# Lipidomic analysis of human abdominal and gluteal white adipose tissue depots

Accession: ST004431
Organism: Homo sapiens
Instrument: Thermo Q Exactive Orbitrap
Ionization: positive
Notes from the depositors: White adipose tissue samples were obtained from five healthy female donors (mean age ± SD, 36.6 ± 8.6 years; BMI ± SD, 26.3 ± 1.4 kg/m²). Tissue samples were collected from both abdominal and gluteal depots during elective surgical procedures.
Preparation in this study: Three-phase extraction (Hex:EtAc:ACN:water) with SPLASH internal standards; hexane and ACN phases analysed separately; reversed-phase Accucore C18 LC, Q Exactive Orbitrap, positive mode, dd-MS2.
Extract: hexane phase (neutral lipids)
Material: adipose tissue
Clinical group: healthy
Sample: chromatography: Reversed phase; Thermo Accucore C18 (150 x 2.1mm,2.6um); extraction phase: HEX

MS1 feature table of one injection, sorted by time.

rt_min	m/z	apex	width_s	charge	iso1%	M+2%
0.18	515.8342	3.2e4	13	-	-	-
0.23	894.8083	2.7e4	24	-	-	-
0.32	493.8294	2.6e4	21	-	-	-
0.36	287.1491	3.1e4	24	-	-	-
0.36	782.6509	2.6e4	21	-	-	-
0.41	818.5760	3.0e4	24	-	-	-
0.45	689.4941	3.3e4	24	-	-	-
0.45	560.8728	2.9e4	19	-	-	-
0.45	257.1752	2.8e4	27	-	-	-
0.50	722.5946	3.3e4	27	-	-	-
0.50	560.4170	2.7e4	13	-	-	-
0.50	270.2797	2.7e4	19	-	-	-
0.54	434.8545	3.0e4	24	-	-	-
0.54	508.3698	2.8e4	16	-	-	-
0.54	253.1440	2.6e4	19	-	-	-
0.58	624.9451	2.9e4	27	-	-	-
0.63	667.4805	4.3e4	32	-	-	-
0.72	696.4393	1.1e5	16	-	-	-
0.76	476.3074	1.6e6	8	-	-	-
0.76	520.3336	8.7e5	8	-	-	-
0.76	316.2123	6.8e5	11	-	-	-
0.76	564.3601	4.6e5	8	-	-	-
0.76	430.9145	4.0e5	16	-	-	-
0.76	362.9267	3.4e5	19	-	-	-
0.76	608.3863	2.8e5	11	-	-	-
0.76	645.0757	1.8e5	11	-	-	-
0.76	652.4129	1.7e5	11	-	-	-
0.76	272.1862	7.3e4	21	-	-	-
0.81	261.1122	1.7e6	13	-	-	-
0.81	327.2017	1.7e6	11	-	-	-
0.81	284.2072	1.3e6	8	-	-	-
0.81	326.1980	2.5e5	8	-	-	-
0.81	314.1816	2.5e5	11	-	-	-
0.81	284.1875	2.3e5	8	-	-	-
0.81	328.2137	2.1e5	8	-	-	-
0.81	330.2278	1.7e5	24	-	-	-
0.85	270.1916	1.5e6	8	-	-	-
0.85	402.2706	1.3e6	8	-	-	-
0.85	342.2128	1.3e6	11	-	-	-
0.85	324.2538	1.3e6	8	-	-	-
